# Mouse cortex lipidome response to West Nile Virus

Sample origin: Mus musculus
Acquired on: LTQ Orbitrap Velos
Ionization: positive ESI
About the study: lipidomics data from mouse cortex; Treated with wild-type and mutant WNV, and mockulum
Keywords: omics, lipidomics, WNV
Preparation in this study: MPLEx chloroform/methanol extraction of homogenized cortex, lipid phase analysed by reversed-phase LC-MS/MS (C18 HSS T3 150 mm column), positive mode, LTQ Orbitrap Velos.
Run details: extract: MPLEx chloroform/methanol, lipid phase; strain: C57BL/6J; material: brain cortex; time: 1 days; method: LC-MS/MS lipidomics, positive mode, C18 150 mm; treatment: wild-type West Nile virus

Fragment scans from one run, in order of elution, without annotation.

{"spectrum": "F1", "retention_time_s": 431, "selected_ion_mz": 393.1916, "peak_list": {"154.1405": 26, "171.1502": 50, "215.0359": 29, "216.0533": 38, "222.0111": 49, "240.0409": 464, "292.2839": 28, "294.2130": 36, "337.0638": 26, "348.2282": 27, "357.1827": 107, "358.2370": 44, "375.1948": 999, "376.1804": 151}}

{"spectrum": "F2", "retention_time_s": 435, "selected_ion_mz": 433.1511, "peak_list": {"209.0019": 91, "210.9190": 83, "215.1750": 44, "223.0732": 30, "244.9721": 65, "279.0759": 126, "318.8925": 121, "320.9108": 999, "322.9089": 604, "335.1469": 41, "377.0707": 386, "388.3583": 39, "415.3042": 220, "416.3102": 58}}

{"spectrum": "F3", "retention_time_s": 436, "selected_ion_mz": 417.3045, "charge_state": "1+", "peak_list": {"232.9817": 246, "249.1861": 145, "250.1278": 170, "336.1816": 76, "354.2817": 70, "357.1757": 80, "359.2503": 243, "371.4592": 92, "372.3258": 390, "381.1615": 123, "385.2292": 77, "399.1665": 999, "400.1180": 331, "401.1195": 64}}

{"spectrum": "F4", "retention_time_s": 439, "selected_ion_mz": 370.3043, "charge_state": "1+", "peak_list": {"90.9418": 54, "92.1065": 52, "173.1611": 54, "201.9044": 59, "294.3329": 64, "328.0813": 123, "334.2344": 999, "353.7010": 53}}

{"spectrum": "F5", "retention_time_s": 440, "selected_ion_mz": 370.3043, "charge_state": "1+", "peak_list": {"242.1087": 46, "289.1711": 51, "294.3141": 57, "307.2461": 92, "312.2701": 231, "325.2358": 286, "326.1432": 32, "328.1499": 34, "332.2114": 35, "334.2195": 999, "335.2120": 40, "338.2757": 46, "352.2625": 167, "353.3132": 114}}

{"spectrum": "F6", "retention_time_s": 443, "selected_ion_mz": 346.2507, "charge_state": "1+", "peak_list": {"113.0595": 6, "118.0649": 60, "200.1429": 202, "264.1740": 116, "346.2520": 999}}

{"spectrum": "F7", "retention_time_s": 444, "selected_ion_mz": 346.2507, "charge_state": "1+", "peak_list": {"113.0970": 314, "118.1319": 75, "172.2151": 133, "200.0822": 999, "264.2094": 163, "292.1525": 47, "301.2516": 377, "304.7561": 50, "310.3613": 66, "328.1920": 388, "329.2170": 101}}

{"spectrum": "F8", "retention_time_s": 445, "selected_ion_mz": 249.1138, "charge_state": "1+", "peak_list": {"135.1180": 65, "151.0863": 129, "151.9810": 125, "170.9661": 48, "173.1513": 51, "179.2298": 47, "190.1816": 51, "203.2031": 199, "206.1386": 205, "220.0766": 388, "221.1166": 125, "231.1402": 999, "232.1187": 101, "249.1159": 160}}

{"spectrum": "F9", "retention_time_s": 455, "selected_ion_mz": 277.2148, "peak_list": {"95.0490": 56, "109.1010": 42, "135.1164": 36, "147.1165": 26, "149.1321": 25, "151.1113": 30, "165.1270": 128, "179.1426": 87, "207.1373": 43, "242.1977": 26, "249.2202": 30, "259.2049": 63, "260.2086": 59, "277.2126": 999}}

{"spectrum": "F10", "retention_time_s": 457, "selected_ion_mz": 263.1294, "peak_list": {"109.0922": 66, "161.1163": 35, "163.1598": 47, "170.1502": 92, "174.8006": 46, "179.9577": 371, "193.2228": 44, "203.2318": 43, "206.0876": 374, "207.1288": 49, "217.2142": 82, "227.1908": 92, "245.1117": 561, "246.0519": 999}}

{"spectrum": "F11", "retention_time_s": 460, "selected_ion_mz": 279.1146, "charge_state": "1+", "peak_list": {"104.9344": 51, "138.1161": 99, "152.0815": 46, "170.1208": 45, "179.1458": 44, "220.1024": 43, "221.0918": 49, "233.1785": 90, "234.2921": 127, "244.1863": 59, "245.2708": 75, "253.0047": 48, "262.3064": 502, "263.1929": 999}}

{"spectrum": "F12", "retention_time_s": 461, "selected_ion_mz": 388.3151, "peak_list": {"163.0734": 77, "184.1195": 28, "278.2096": 538, "294.2249": 51, "296.2068": 827, "297.1151": 36, "307.1653": 24, "312.2593": 33, "325.3111": 125, "330.1830": 21, "343.1547": 999, "352.3094": 82, "370.1632": 86, "371.2203": 79}}

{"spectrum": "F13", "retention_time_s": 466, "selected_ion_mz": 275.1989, "peak_list": {"119.0862": 73, "131.1452": 146, "142.0419": 176, "161.1791": 136, "163.0895": 292, "173.0143": 99, "175.0767": 95, "177.1445": 229, "187.1906": 147, "191.2343": 90, "239.2237": 226, "247.2472": 332, "257.1980": 999, "258.2754": 83}}

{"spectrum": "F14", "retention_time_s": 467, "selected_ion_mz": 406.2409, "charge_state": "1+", "peak_list": {"187.0944": 25, "201.0811": 21, "219.2072": 20, "265.1401": 45, "276.1940": 84, "322.2819": 17, "323.1064": 64, "342.3650": 17, "343.2139": 999, "361.1690": 739, "370.2444": 16, "370.9850": 17, "388.1507": 130, "389.1864": 154}}

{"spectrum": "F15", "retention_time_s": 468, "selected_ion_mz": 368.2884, "peak_list": {"106.0603": 71, "118.0224": 69, "128.9531": 133, "132.1321": 66, "164.9279": 94, "307.8809": 72, "309.2065": 208, "315.0648": 70, "327.0797": 88, "332.2185": 999, "350.1045": 296}}

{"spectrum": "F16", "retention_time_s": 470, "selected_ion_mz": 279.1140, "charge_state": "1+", "peak_list": {"137.1003": 70, "147.0203": 75, "149.0070": 73, "161.1576": 71, "163.1389": 71, "170.1307": 65, "195.1037": 100, "196.1117": 89, "205.0277": 242, "208.0506": 100, "243.1317": 351, "244.1325": 157, "261.1343": 999, "262.2339": 718}}

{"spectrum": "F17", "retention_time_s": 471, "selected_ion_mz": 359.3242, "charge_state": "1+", "peak_list": {"185.1546": 11, "193.1551": 12, "210.0921": 185, "211.1517": 22, "276.1664": 10, "278.1964": 64, "293.0914": 29, "294.1946": 44, "296.2390": 233, "312.2346": 15, "314.2367": 999, "341.2342": 74, "342.2420": 47}}

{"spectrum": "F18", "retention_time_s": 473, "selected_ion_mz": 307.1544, "peak_list": {"175.0551": 17, "207.1473": 15, "209.2335": 13, "221.1861": 33, "233.1038": 39, "247.1573": 35, "249.1633": 31, "260.1949": 55, "261.2116": 18, "263.1436": 13, "271.3035": 26, "277.1324": 999, "289.1335": 705, "290.2110": 386}}

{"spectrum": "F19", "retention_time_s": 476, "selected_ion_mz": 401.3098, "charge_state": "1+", "peak_list": {"201.1712": 122, "233.1272": 81, "310.3259": 69, "325.3233": 73, "329.1750": 70, "338.2548": 103, "340.9160": 81, "343.2570": 177, "355.3461": 257, "356.2453": 210, "365.3314": 348, "369.4350": 236, "383.3355": 999, "384.1223": 253}}

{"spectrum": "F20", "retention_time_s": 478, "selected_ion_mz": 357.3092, "peak_list": {"115.0551": 54, "132.9955": 31, "172.1323": 299, "182.1199": 30, "196.0715": 39, "200.1124": 35, "212.1172": 142, "214.1163": 31, "245.2028": 156, "276.2529": 57, "294.1357": 359, "312.2123": 999, "339.2590": 149, "340.1259": 65}}

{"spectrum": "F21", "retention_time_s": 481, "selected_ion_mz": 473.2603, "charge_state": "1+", "peak_list": {"119.0856": 462, "128.1653": 267, "128.9526": 310, "184.8891": 660, "216.2462": 281, "221.1105": 433, "231.9534": 276, "233.0878": 395, "360.1513": 390, "361.1535": 999, "422.8600": 299, "454.3311": 272}}

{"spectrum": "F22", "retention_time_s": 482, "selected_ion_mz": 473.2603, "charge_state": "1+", "peak_list": {"206.0604": 74, "233.0840": 68, "326.3116": 68, "409.4627": 86, "413.2081": 161, "415.0697": 216, "427.4600": 223, "428.3719": 178, "437.4167": 97, "438.3261": 111, "445.3171": 81, "454.2673": 327, "455.3376": 999, "456.4361": 302}}

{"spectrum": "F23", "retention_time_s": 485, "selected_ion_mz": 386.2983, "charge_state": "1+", "peak_list": {"179.2196": 47, "188.1737": 43, "202.9015": 72, "242.2388": 44, "260.2423": 40, "276.2787": 256, "294.2024": 42, "323.2512": 999, "328.1227": 58, "341.1395": 473, "350.1706": 71, "351.3050": 40, "368.1844": 285, "369.3790": 66}}

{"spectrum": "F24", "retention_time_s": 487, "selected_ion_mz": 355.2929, "peak_list": {"185.1186": 64, "237.0203": 63, "255.1390": 152, "257.1589": 125, "275.2533": 352, "276.2027": 593, "292.2353": 287, "299.2517": 128, "310.2399": 999, "311.1517": 130, "312.2316": 134, "323.2221": 179, "337.1716": 591, "338.7269": 118}}

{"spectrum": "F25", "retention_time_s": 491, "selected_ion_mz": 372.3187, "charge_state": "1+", "peak_list": {"129.0187": 167, "241.1158": 124, "242.0918": 147, "259.0888": 392, "260.1341": 613, "295.0959": 137, "309.1339": 407, "326.1340": 111, "327.2520": 999, "334.2050": 958, "336.3124": 114, "354.2203": 330, "355.1452": 341, "356.1132": 629}}

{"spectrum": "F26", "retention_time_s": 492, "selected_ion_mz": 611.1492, "peak_list": {"147.1163": 32, "221.0832": 39, "285.0089": 22, "299.0608": 32, "355.0692": 126, "356.0694": 177, "416.0357": 23, "422.9996": 311, "461.1460": 38, "499.0307": 37, "525.0817": 31, "555.0926": 555, "581.1459": 40, "611.1556": 999}}

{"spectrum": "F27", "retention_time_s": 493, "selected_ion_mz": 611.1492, "peak_list": {"222.0471": 13, "282.0472": 13, "355.0191": 212, "355.9909": 276, "372.1830": 17, "405.0382": 14, "426.3961": 13, "461.1333": 14, "498.9937": 33, "555.0587": 999, "578.1895": 21, "581.2301": 21, "593.3798": 17, "594.2423": 13}}

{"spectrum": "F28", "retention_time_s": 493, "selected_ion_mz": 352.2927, "peak_list": {"128.9529": 59, "178.0400": 31, "180.0988": 293, "204.0578": 31, "205.0603": 48, "210.1094": 120, "226.0992": 30, "234.0881": 45, "270.2414": 37, "282.1605": 34, "316.1646": 101, "317.1456": 44, "334.1747": 999, "334.2293": 36}}

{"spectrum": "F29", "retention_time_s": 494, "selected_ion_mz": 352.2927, "peak_list": {"99.1026": 31, "180.1294": 57, "209.9070": 57, "239.9754": 37, "251.1337": 34, "264.9643": 39, "266.9393": 31, "268.1265": 32, "282.1662": 102, "309.3425": 30, "316.2961": 62, "334.1271": 999, "335.0667": 108, "343.1333": 37}}

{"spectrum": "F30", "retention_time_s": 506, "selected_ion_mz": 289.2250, "peak_list": {"88.1222": 142, "106.1079": 544, "120.9923": 102, "163.1469": 149, "204.1201": 130, "225.0851": 261, "228.2206": 202, "229.1220": 115, "231.2277": 143, "233.1546": 104, "243.1004": 201, "245.1696": 185, "271.2098": 999, "272.1953": 299}}

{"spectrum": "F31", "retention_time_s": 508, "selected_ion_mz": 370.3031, "peak_list": {"128.9536": 30, "164.9601": 15, "194.1132": 21, "195.0353": 89, "208.1301": 84, "210.9800": 17, "220.1301": 118, "254.2718": 16, "275.1992": 15, "316.2241": 35, "327.0786": 18, "328.0814": 69, "334.2345": 999, "351.2943": 16}}

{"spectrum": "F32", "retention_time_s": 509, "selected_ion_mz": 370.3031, "peak_list": {"194.1385": 34, "208.1159": 66, "220.1453": 76, "234.0477": 43, "284.8424": 39, "294.3293": 57, "307.1393": 80, "312.1027": 70, "324.1827": 50, "325.2155": 308, "328.2079": 75, "334.1921": 999, "352.2233": 137, "353.2488": 179}}

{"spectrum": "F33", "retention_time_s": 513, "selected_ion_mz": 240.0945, "peak_list": {"125.9061": 12, "133.0823": 14, "144.0452": 15, "154.0653": 23, "169.9459": 15, "181.1538": 61, "204.2624": 19, "205.2065": 17, "209.0121": 266, "212.1593": 22, "220.2312": 49, "220.9645": 21, "221.9719": 999, "223.0421": 111}}

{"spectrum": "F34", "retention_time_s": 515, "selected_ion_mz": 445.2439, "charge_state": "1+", "peak_list": {"221.0863": 97, "224.1326": 32, "227.1179": 24, "357.3241": 25, "360.0091": 54, "369.2236": 48, "389.2634": 34, "400.3776": 118, "409.1921": 55, "410.3262": 64, "413.1506": 392, "427.3120": 999, "428.2852": 161, "429.1509": 357}}

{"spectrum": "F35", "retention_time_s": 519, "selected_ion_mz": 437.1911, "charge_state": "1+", "peak_list": {"242.9904": 63, "283.2079": 71, "317.3505": 57, "322.9016": 607, "324.9698": 999, "327.0010": 150, "375.3953": 67, "376.8027": 168, "391.3650": 97, "392.4454": 392, "402.4347": 119, "409.2248": 203, "419.2589": 679, "420.3882": 277}}

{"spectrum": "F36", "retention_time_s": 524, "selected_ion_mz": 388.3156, "peak_list": {"175.0148": 49, "176.0184": 19, "231.0773": 26, "232.0802": 23, "261.2207": 18, "275.0670": 25, "276.0705": 35, "278.2468": 23, "279.2306": 22, "296.2581": 10, "331.1294": 267, "332.1329": 999, "352.2454": 11}}

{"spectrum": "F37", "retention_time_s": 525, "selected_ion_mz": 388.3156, "peak_list": {"278.2152": 183, "294.2901": 18, "296.2361": 155, "325.2857": 19, "331.0866": 249, "332.0959": 999, "332.8630": 16, "343.1623": 469, "352.3079": 12, "371.2300": 10}}

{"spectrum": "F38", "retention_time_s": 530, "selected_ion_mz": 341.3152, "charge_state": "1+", "peak_list": {"84.0759": 204, "170.1481": 132, "183.0908": 92, "205.1070": 59, "257.9605": 543, "264.9897": 56, "267.1758": 141, "285.1021": 77, "287.1308": 56, "295.1834": 119, "296.2828": 80, "296.9464": 88, "323.1601": 999, "324.1292": 226}}

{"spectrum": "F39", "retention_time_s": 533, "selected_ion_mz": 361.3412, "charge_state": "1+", "peak_list": {"128.9530": 79, "191.1151": 67, "200.1420": 83, "206.0725": 59, "263.2342": 119, "278.1306": 68, "278.1884": 134, "279.1927": 121, "281.2465": 67, "314.2061": 72, "329.2296": 999, "343.1585": 76, "343.2431": 179, "359.2340": 205}}

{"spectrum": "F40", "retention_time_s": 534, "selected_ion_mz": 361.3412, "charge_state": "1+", "peak_list": {"207.0497": 106, "219.1380": 57, "245.1544": 46, "248.1044": 57, "276.0757": 60, "279.0908": 56, "289.3123": 53, "298.1195": 61, "301.1695": 51, "315.3797": 184, "316.2339": 999, "329.2509": 925, "343.2601": 263, "344.2585": 66}}

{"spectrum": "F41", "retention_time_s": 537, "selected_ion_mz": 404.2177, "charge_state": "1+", "peak_list": {"106.8458": 38, "170.0951": 44, "182.1539": 52, "199.1797": 54, "206.0722": 220, "221.1087": 64, "234.9138": 36, "265.2257": 63, "321.1717": 999, "321.7703": 44, "370.1923": 47, "386.1451": 174, "387.2188": 431, "396.3966": 40}}

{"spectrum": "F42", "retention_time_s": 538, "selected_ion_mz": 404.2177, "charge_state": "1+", "peak_list": {"123.1533": 66, "199.0552": 77, "206.0236": 54, "207.1679": 40, "221.0744": 48, "234.0837": 50, "319.0150": 123, "321.2267": 317, "341.2411": 118, "344.1516": 61, "345.3535": 48, "348.2433": 69, "386.2621": 530, "387.2992": 999}}

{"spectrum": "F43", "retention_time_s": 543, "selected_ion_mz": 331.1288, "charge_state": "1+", "peak_list": {"83.0504": 109, "101.0577": 27, "175.0161": 632, "181.0296": 46, "227.1634": 102, "231.0227": 467, "231.8031": 10, "243.1714": 13, "245.1225": 28, "275.0256": 999, "276.0662": 11, "283.1390": 16, "301.0880": 23, "313.1063": 63}}

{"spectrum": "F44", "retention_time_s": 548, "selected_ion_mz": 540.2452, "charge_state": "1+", "peak_list": {"127.0150": 21, "179.0461": 29, "181.0255": 37, "195.0410": 44, "209.0568": 23, "283.1085": 35, "313.1190": 118, "369.1813": 318, "383.0644": 18, "439.1265": 527, "495.1895": 999}}

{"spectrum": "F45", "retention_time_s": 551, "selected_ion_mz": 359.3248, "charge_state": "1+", "peak_list": {"156.1640": 24, "246.1625": 20, "276.2603": 43, "278.2873": 49, "287.2667": 51, "289.1905": 20, "296.1996": 202, "296.8437": 39, "300.3248": 23, "314.2795": 999, "315.0506": 47, "327.3332": 81, "341.3022": 218, "342.1912": 52}}

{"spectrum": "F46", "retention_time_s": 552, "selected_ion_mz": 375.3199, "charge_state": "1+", "peak_list": {"155.0805": 247, "172.1139": 717, "233.1285": 175, "263.0483": 74, "275.2144": 84, "289.0364": 97, "307.1360": 86, "329.1447": 152, "330.2753": 999, "333.1151": 85, "339.2075": 152, "343.2405": 159, "357.2214": 978, "358.1415": 142}}

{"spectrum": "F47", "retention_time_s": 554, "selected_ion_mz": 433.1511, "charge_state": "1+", "peak_list": {"159.1484": 24, "215.1642": 123, "223.0172": 132, "244.9709": 146, "271.2909": 24, "279.0987": 318, "320.9930": 527, "323.0244": 67, "335.2029": 189, "377.0978": 999, "387.2083": 145, "388.2196": 968, "397.2809": 38, "415.2996": 41}}

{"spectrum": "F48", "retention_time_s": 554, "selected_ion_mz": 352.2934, "peak_list": {"128.9532": 399, "145.0022": 176, "165.1121": 999, "166.0840": 186, "194.1156": 417, "195.1234": 332, "200.0552": 175, "224.1246": 389, "247.7784": 178, "252.8976": 191, "270.2413": 403, "276.2273": 183, "277.2173": 184, "294.2405": 256}}

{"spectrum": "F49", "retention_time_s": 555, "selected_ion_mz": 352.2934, "peak_list": {"100.9550": 196, "149.9952": 131, "194.0307": 355, "195.0078": 118, "238.2681": 250, "240.0314": 124, "267.0073": 167, "268.2347": 160, "289.2013": 118, "307.1670": 293, "308.0942": 116, "316.2789": 180, "318.1653": 144, "334.3060": 999}}

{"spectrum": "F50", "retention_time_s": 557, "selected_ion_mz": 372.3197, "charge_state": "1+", "peak_list": {"129.0621": 195, "147.0155": 106, "224.1277": 97, "259.1783": 287, "260.1966": 454, "291.2297": 83, "309.2012": 344, "314.1422": 159, "327.1875": 999, "328.0565": 90, "336.2876": 400, "354.2454": 133, "355.1870": 223, "356.0923": 519}}

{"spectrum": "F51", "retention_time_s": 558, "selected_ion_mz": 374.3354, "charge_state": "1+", "peak_list": {"119.0851": 483, "128.9527": 637, "178.9812": 315, "206.0740": 383, "214.1576": 846, "254.2443": 346, "255.2299": 999, "280.0396": 369, "295.2751": 402, "298.0648": 320, "336.2478": 718, "341.9418": 304, "356.2784": 499, "357.1808": 679}}

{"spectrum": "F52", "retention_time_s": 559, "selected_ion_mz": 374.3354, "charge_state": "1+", "peak_list": {"214.1019": 276, "255.2281": 720, "258.1829": 235, "288.9157": 208, "298.3157": 238, "316.1846": 172, "328.1240": 251, "329.1941": 450, "330.0103": 169, "336.3979": 287, "338.3908": 378, "342.1950": 177, "356.2229": 794, "357.2339": 999}}

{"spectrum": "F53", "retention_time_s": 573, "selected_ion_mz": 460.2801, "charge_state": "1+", "peak_list": {"165.0081": 22, "281.1655": 60, "305.0818": 26, "306.1198": 39, "374.9030": 22, "387.2237": 43, "397.1611": 66, "404.2388": 42, "405.1057": 201, "413.2415": 23, "415.1908": 999, "428.2168": 45, "442.3663": 106, "443.2354": 51}}

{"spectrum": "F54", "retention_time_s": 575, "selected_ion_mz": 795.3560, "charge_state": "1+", "peak_list": {"409.1623": 999, "409.9532": 19, "489.1615": 23, "511.5745": 31, "625.4991": 15, "697.7549": 67, "710.1438": 62, "735.5701": 41, "750.8838": 47, "751.9374": 30, "768.9492": 20, "777.3911": 75, "778.5673": 34, "785.9860": 33}}

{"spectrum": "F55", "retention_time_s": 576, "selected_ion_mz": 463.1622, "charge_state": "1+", "peak_list": {"249.0121": 36, "332.9348": 36, "377.8881": 49, "388.2109": 38, "403.1459": 48, "406.1841": 75, "407.0635": 999, "417.2970": 75, "419.4152": 54, "429.0843": 45, "430.3526": 78, "444.1487": 43, "445.2721": 368, "446.1976": 270}}

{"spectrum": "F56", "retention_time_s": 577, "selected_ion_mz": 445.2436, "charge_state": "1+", "peak_list": {"275.1548": 126, "336.1761": 94, "360.3015": 367, "371.1164": 59, "381.2150": 166, "382.3050": 68, "400.3479": 217, "409.2708": 103, "413.2503": 97, "426.0295": 64, "427.3004": 415, "428.3409": 243, "429.1808": 999, "436.8609": 58}}

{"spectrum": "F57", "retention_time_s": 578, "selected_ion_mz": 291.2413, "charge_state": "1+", "peak_list": {"159.0918": 62, "170.0720": 59, "206.0185": 330, "208.0634": 254, "217.1512": 189, "221.2104": 157, "235.1649": 88, "242.2200": 52, "245.2589": 64, "249.0490": 55, "256.1015": 52, "263.1608": 105, "273.1744": 509, "274.0974": 999}}

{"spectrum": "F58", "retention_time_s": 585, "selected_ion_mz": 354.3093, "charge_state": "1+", "peak_list": {"103.0596": 999, "175.0033": 975, "291.1859": 17, "309.1371": 28, "336.3017": 106, "337.1832": 473}}

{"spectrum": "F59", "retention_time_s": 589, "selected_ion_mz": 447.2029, "peak_list": {"165.0308": 30, "241.0621": 14, "297.1245": 27, "315.2319": 7, "318.2422": 11, "332.2579": 12, "335.0797": 7, "353.1871": 270, "391.1429": 163, "395.2943": 5, "412.3205": 10, "413.3042": 39, "430.3306": 42, "447.2048": 999}}

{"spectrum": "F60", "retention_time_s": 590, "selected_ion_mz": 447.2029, "peak_list": {"141.1405": 16, "289.2400": 19, "297.1161": 55, "318.2987": 14, "335.0978": 25, "349.2853": 49, "353.2199": 718, "391.1571": 999, "395.4395": 12, "412.4453": 37, "413.3290": 39, "429.2650": 84, "430.3437": 408, "431.2164": 24}}
